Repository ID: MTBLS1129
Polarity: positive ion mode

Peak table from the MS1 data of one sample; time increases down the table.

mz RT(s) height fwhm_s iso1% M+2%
593.188 159 3.3e3 2 - -
592.810 159 3.3e3 2 - -
677.921 159 3.1e3 2 - -
494.773 159 6.7e3 3 - -
190.089 159 5.3e3 2 - -
495.268 159 5.0e3 3 - -
366.899 159 4.2e3 3 57 -
346.223 159 3.3e3 2 59 -
391.947 159 6.0e3 2 - -
236.999 159 4.3e3 20 - -
522.263 159 3.4e3 3 - -
388.253 160 1.8e4 2 - -
371.226 160 1.1e4 3 19 -
594.105 160 8.8e3 2 - -
458.257 160 7.9e3 3 56 -
392.197 160 6.0e3 3 - -
742.132 160 3.7e3 2 - -
495.098 160 3.5e3 2 - -
177.137 160 3.5e3 5 - -
255.945 160 1.0e4 6 - -
389.244 160 6.3e3 3 - -
594.307 160 5.8e3 2 - -
239.966 160 5.8e3 5 - -
593.706 160 5.8e3 2 - -
257.975 160 3.9e3 8 - -
742.387 160 3.1e3 2 - -
593.905 160 9.0e3 2 - -
494.271 160 6.1e3 3 - -
494.020 160 5.8e3 3 66 -
398.731 160 5.5e3 2 51 -
706.084 160 4.3e3 2 - -
706.226 160 4.3e3 2 - -
658.689 160 3.2e3 3 - -
585.830 161 5.9e3 3 71 -
695.989 161 3.8e3 2 135 -
699.361 161 3.8e3 2 - -
706.368 161 3.6e3 3 - -
699.104 161 3.5e3 1 - -
687.320 161 3.4e3 2 72 -
411.220 161 3.3e3 1 - -
377.145 161 6.2e3 2 - -
272.186 161 1.3e4 2 - -
433.193 161 9.3e3 2 - -
605.309 161 8.7e3 2 64 -
616.304 161 4.3e3 2 52 -
126.989 161 3.6e3 11 - -
627.791 161 3.2e3 2 55 -
399.127 161 3.1e3 2 - -
417.451 161 1.6e4 2 45 -
417.703 161 1.5e4 2 - -
328.158 161 1.2e4 2 - -
814.917 161 1.1e4 2 91 -
556.263 161 1.1e4 2 79 -
450.251 161 8.6e3 3 63 -
215.125 161 8.4e3 3 - -
672.350 161 4.9e3 2 78 -
537.948 161 4.7e3 1 60 -
409.724 161 3.9e3 3 - -
409.218 161 3.8e3 3 - -
599.998 161 3.6e3 3 96 -
336.190 161 3.4e3 2 - -
639.342 161 3.1e3 2 - -
255.942 162 1.0e4 2 - -
778.631 162 1.0e4 3 - -
450.504 162 8.4e3 3 - -
219.108 162 5.3e3 2 - -
575.301 162 3.8e3 2 74 -
387.162 162 3.6e3 2 - -
306.145 162 3.2e3 1 - -
541.285 162 1.4e4 2 17 -
328.657 162 1.0e4 2 - -
147.091 162 1.0e4 4 12 -
787.370 162 8.2e3 2 54 -
272.933 162 6.2e3 12 - -
630.098 162 5.8e3 2 - -
787.117 162 5.4e3 2 131 -
830.397 162 5.4e3 2 - -
174.056 162 4.4e3 2 - -
830.197 162 4.3e3 2 - -
413.239 162 4.1e3 3 47 -
575.293 162 3.5e3 2 - -
437.864 162 2.1e4 2 77 -
948.210 162 2.1e4 2 101 -
758.572 162 2.0e4 2 66 -
948.961 162 1.2e4 2 - -
766.557 162 1.1e4 3 - -
766.360 162 1.1e4 2 - -
766.758 162 9.3e3 2 - -
947.963 162 8.9e3 2 - -
328.902 162 6.4e3 2 - -
766.958 162 6.1e3 2 - -
957.945 162 5.9e3 3 59 -
393.757 162 5.7e3 2 40 -
793.379 162 5.6e3 3 - -
346.199 162 4.7e3 3 - -
957.694 162 4.6e3 3 93 -
656.298 162 4.5e3 2 - -
793.183 162 4.4e3 3 - -
766.162 162 4.3e3 2 - -
767.162 162 4.3e3 1 - -
793.586 162 4.2e3 3 - -
413.489 162 4.0e3 2 - -
830.794 162 3.8e3 2 - -
506.625 162 3.7e3 3 90 -
446.237 162 3.3e3 2 - -
656.788 162 3.3e3 2 - -
766.563 163 1.1e4 3 - -
668.848 163 4.2e3 2 64 -
330.199 163 4.0e3 2 - -
584.103 163 3.9e3 2 - -
486.585 163 9.0e3 2 47 -
583.698 163 7.9e3 2 - -
516.306 163 6.9e3 2 50 -
749.371 163 6.3e3 2 - -
486.419 163 5.6e3 2 133 -
583.499 163 5.4e3 2 - -
457.263 163 4.1e3 3 - -
546.288 163 3.9e3 3 58 -
749.119 163 3.8e3 2 123 -
640.329 163 3.8e3 3 66 -
729.379 163 3.7e3 3 - -
474.237 163 3.5e3 3 83 -
361.122 163 3.2e3 2 - -
551.968 163 3.2e3 2 - -
457.786 164 8.8e3 2 53 -
517.259 164 4.3e3 2 51 -
927.340 164 3.6e3 2 - -
378.940 164 3.4e3 2 - -
495.287 164 3.1e3 4 - -
737.390 164 1.3e4 2 72 -
578.804 164 1.1e4 3 69 -
504.582 164 9.8e3 3 72 -
497.004 164 5.6e3 2 - -
320.723 164 4.7e3 2 - -
364.186 164 4.6e3 3 - -
496.755 164 4.5e3 3 81 -
505.930 164 4.0e3 2 - -
460.271 164 3.5e3 2 - -
505.256 164 3.3e3 2 - -
394.875 164 8.7e3 2 - -
386.167 164 7.4e3 2 - -
395.216 164 6.0e3 2 - -
378.687 164 4.9e3 2 47 -
530.308 164 3.7e3 2 54 -
591.812 164 3.7e3 3 68 -
353.874 164 3.5e3 2 70 -
663.314 164 3.2e3 3 - -
637.313 165 1.2e4 2 102 -
478.987 165 8.1e3 2 - -
506.268 165 7.9e3 3 50 -
413.883 165 7.6e3 2 61 -
556.296 165 3.6e3 2 110 -
557.266 165 3.6e3 3 - -
620.314 165 3.5e3 2 60 -
400.584 165 6.3e3 2 63 -
447.570 165 5.4e3 2 77 -
717.702 165 4.9e3 2 136 -
487.727 165 4.3e3 3 84 -
638.316 165 3.5e3 3 - -
506.518 165 3.5e3 2 - -
432.278 165 2.1e4 3 - -
437.235 165 2.0e4 2 18 -
431.231 165 8.7e3 2 - -
539.281 165 8.1e3 2 - -
431.027 165 7.8e3 2 - -
415.254 165 7.3e3 2 - -
360.212 165 5.3e3 2 - -
431.427 165 5.3e3 2 - -
548.265 165 4.0e3 3 - -
694.866 165 3.1e3 3 - -
514.804 166 1.7e4 2 62 -
300.199 166 1.0e4 3 34 -
263.138 166 9.9e3 3 16 -
441.268 166 7.2e3 2 - -
596.648 166 4.6e3 3 21 -
392.740 166 3.3e3 3 - -
343.129 166 8.2e3 2 - -
356.187 166 4.2e3 3 - -
257.979 166 3.8e3 3 - -
526.066 166 3.7e3 2 - -
403.255 166 8.5e3 2 - -
507.935 166 5.4e3 2 94 -
536.791 166 4.6e3 2 - -
381.205 166 3.7e3 2 - -
381.455 166 3.1e3 2 - -
544.628 167 6.1e3 2 79 -
492.451 167 5.5e3 2 - -
492.849 167 4.5e3 2 - -
596.981 167 4.4e3 4 57 -
416.202 167 4.3e3 2 - -
356.686 167 3.8e3 2 - -
536.537 167 3.5e3 2 - -
456.485 167 3.2e3 2 - -
413.683 167 3.2e3 2 - -
495.766 167 6.7e3 2 46 -
492.649 167 6.5e3 2 - -
456.237 167 5.9e3 3 - -
615.560 167 4.6e3 2 - -
615.304 167 3.9e3 2 82 -
502.263 167 3.6e3 2 98 -
126.994 167 3.3e3 2 - -
455.575 167 1.2e4 2 72 -
248.223 167 1.1e4 2 - -
682.852 167 4.1e3 3 74 -
487.266 167 3.7e3 3 73 -
341.934 167 3.5e3 2 - -
690.405 167 3.1e3 2 - -
420.763 167 1.0e4 3 45 -
481.496 167 6.6e3 2 45 -
245.138 167 4.3e3 3 - -
375.225 167 3.5e3 2 - -
325.181 167 3.1e3 1 - -
481.746 168 6.4e3 2 - -
328.224 168 4.7e3 2 - -
446.258 168 3.4e3 2 - -
614.345 168 3.2e3 2 - -
447.598 168 9.8e3 2 61 -
476.224 168 5.3e3 2 73 -
590.034 168 3.4e3 2 41 -
250.605 168 1.0e4 2 - -
422.734 168 8.3e3 2 55 -
670.891 168 4.1e3 2 83 -
147.035 168 3.3e3 111 - -
513.306 169 4.0e3 3 48 -
433.983 169 1.1e4 2 49 -
434.231 169 1.0e4 3 - -
429.479 169 4.9e3 2 - -
255.945 169 1.1e4 20 - -
273.095 169 4.3e3 3 - -
429.730 169 4.2e3 3 - -
695.041 169 3.9e3 2 - -
469.256 169 3.6e3 4 - -
590.954 169 3.3e3 2 103 -
443.467 169 3.2e3 2 - -
169.042 169 3.1e3 3 - -
578.307 170 1.9e4 3 99 -
446.731 170 8.2e3 2 - -
360.840 170 3.9e3 2 51 -
695.365 170 3.9e3 3 - -
493.285 170 3.8e3 3 - -
540.753 170 3.7e3 2 77 -
218.974 170 3.7e3 6 - -
351.232 170 3.4e3 2 36 -
439.584 170 3.4e3 2 - -
476.305 170 1.6e4 2 18 -
631.349 170 7.6e3 2 61 -
576.622 170 4.5e3 2 83 -
498.945 170 4.1e3 2 83 -
421.570 170 3.1e3 1 - -
481.261 170 1.2e4 2 22 -
587.313 170 3.4e3 3 - -
585.812 171 6.7e3 2 88 -
239.969 171 5.8e3 2 - -
451.991 171 4.4e3 3 - -
601.985 171 4.3e3 2 115 -
596.318 171 4.3e3 2 72 -
540.284 171 3.6e3 4 - -
376.562 171 1.5e4 2 56 -
564.336 171 9.8e3 2 60 -
441.269 171 9.4e3 2 48 -
575.334 171 8.1e3 2 62 -
451.744 171 4.8e3 3 - -
590.302 172 3.8e3 2 - -
623.818 172 3.4e3 2 67 -
645.324 172 3.2e3 3 - -
433.941 172 1.2e4 2 49 -
538.527 172 4.3e3 2 - -
257.975 172 4.0e3 7 - -
434.193 172 1.1e4 2 26 -
578.252 172 8.6e3 2 94 -
594.613 172 8.4e3 2 88 -
847.895 172 7.3e3 2 96 -
272.933 172 7.0e3 13 - -
565.313 172 4.7e3 2 - -
519.301 172 3.2e3 3 - -
469.751 172 2.2e4 2 - -
469.501 172 2.1e4 2 51 -
501.604 172 1.7e4 2 81 -
625.662 172 9.8e3 2 91 -
402.688 172 7.6e3 2 - -
474.910 172 7.5e3 2 101 -
402.939 172 7.3e3 2 - -
536.581 172 6.2e3 2 80 -
539.786 172 5.5e3 5 - -
470.253 172 5.4e3 2 - -
751.898 172 4.1e3 2 105 -
394.200 172 4.1e3 3 - -
552.786 172 3.7e3 2 - -
443.929 172 3.2e3 2 - -
537.253 172 3.1e3 2 - -
514.253 172 3.1e3 2 80 -
393.954 173 1.1e4 2 - -
360.187 173 7.0e3 3 62 -
785.391 173 6.6e3 2 89 -
516.306 173 5.0e3 3 - -
570.800 173 3.4e3 2 - -
499.595 173 4.5e3 2 57 -
580.830 173 4.3e3 2 - -
577.552 173 9.9e3 2 45 -
416.246 173 6.4e3 2 24 -
407.742 173 3.9e3 3 - -
577.298 174 8.1e3 2 86 -
681.379 174 5.5e3 2 74 -
562.626 174 4.2e3 2 - -
502.517 174 3.6e3 1 - -
513.606 174 3.3e3 4 - -
637.871 174 3.2e3 2 - -
581.316 174 3.8e3 2 - -
703.366 174 3.7e3 3 46 -
520.332 174 1.0e4 2 - -
462.743 174 8.8e3 2 61 -
445.006 174 8.7e3 3 71 -
525.285 174 8.5e3 2 - -
257.979 174 4.1e3 3 - -
593.009 174 3.1e3 2 95 -
445.256 175 9.9e3 3 27 -
224.072 175 3.6e3 2 - -
126.993 175 3.3e3 5 - -
464.270 175 3.2e3 3 - -
423.258 175 6.5e3 2 43 -
572.814 175 1.9e4 2 55 -
583.799 175 8.6e3 3 53 -
591.787 175 7.5e3 2 65 -
612.513 175 4.3e3 2 - -
612.710 175 4.0e3 2 - -
494.274 175 3.1e3 2 - -
471.259 176 1.8e4 2 - -
471.007 176 1.2e4 2 55 -
394.861 176 9.6e3 2 54 -
408.741 176 6.5e3 3 49 -
471.759 176 4.8e3 2 - -
532.617 176 8.0e3 2 83 -
631.371 176 6.1e3 2 26 -
389.198 176 6.0e3 2 74 -
627.673 176 5.6e3 2 103 -
630.860 176 4.2e3 2 - -
506.506 176 4.1e3 2 70 -
420.576 176 3.8e3 2 72 -
545.285 176 3.4e3 3 - -
562.286 176 3.1e3 2 - -
604.314 176 5.0e3 2 83 -
506.759 176 4.0e3 2 - -
360.212 176 3.6e3 2 - -
126.989 176 3.5e3 5 - -
528.791 177 1.6e4 2 61 -
621.837 177 1.3e4 3 69 -
310.170 177 4.0e3 2 - -
475.223 177 3.1e3 2 - -
412.884 177 2.0e4 2 60 -
618.824 177 1.3e4 2 62 -
671.815 177 7.6e3 2 99 -
661.320 177 7.1e3 3 57 -
343.539 177 6.5e3 2 64 -
629.820 177 5.4e3 2 - -
460.860 177 5.0e3 2 83 -
661.814 177 4.0e3 3 48 -
171.113 177 3.5e3 2 - -
672.807 177 3.5e3 2 - -
218.974 177 3.4e3 14 - -
612.358 177 3.4e3 2 - -
622.837 177 3.2e3 3 - -
619.324 177 8.2e3 3 42 -
571.331 177 5.6e3 3 50 -
309.919 177 5.3e3 2 35 -
345.896 177 3.9e3 2 - -
467.241 177 3.8e3 2 65 -
442.267 177 3.1e3 3 - -
503.762 178 4.1e3 3 73 -
499.892 178 3.9e3 2 95 -
375.421 178 3.6e3 2 - -
441.508 178 7.1e3 2 60 -
588.343 178 5.3e3 2 74 -
569.314 178 5.1e3 1 - -
607.355 178 4.1e3 3 - -
564.359 178 7.6e3 2 - -
606.844 178 7.1e3 3 - -
257.975 178 3.7e3 5 - -
276.126 179 4.7e3 2 - -
441.294 179 8.4e3 2 - -
374.227 179 4.8e3 2 - -
360.212 179 3.9e3 2 - -
673.345 179 3.2e3 4 71 -
459.230 179 1.4e4 2 61 -
459.479 179 1.3e4 2 - -
611.971 179 5.8e3 2 - -
684.816 179 3.9e3 2 61 -
612.636 179 3.1e3 2 - -
437.251 180 9.8e3 3 48 -
436.753 180 4.4e3 2 - -
508.793 180 3.5e3 1 60 -
553.294 180 6.4e3 2 63 -
616.663 180 3.8e3 2 - -
342.239 180 3.3e3 4 - -
539.960 181 7.7e3 2 83 -
783.360 181 5.6e3 2 - -
496.284 181 3.5e3 2 - -
528.695 181 3.4e3 2 - -
198.941 181 1.5e4 1 - -
280.099 181 7.3e3 1 - -
273.955 181 7.0e3 41 - -
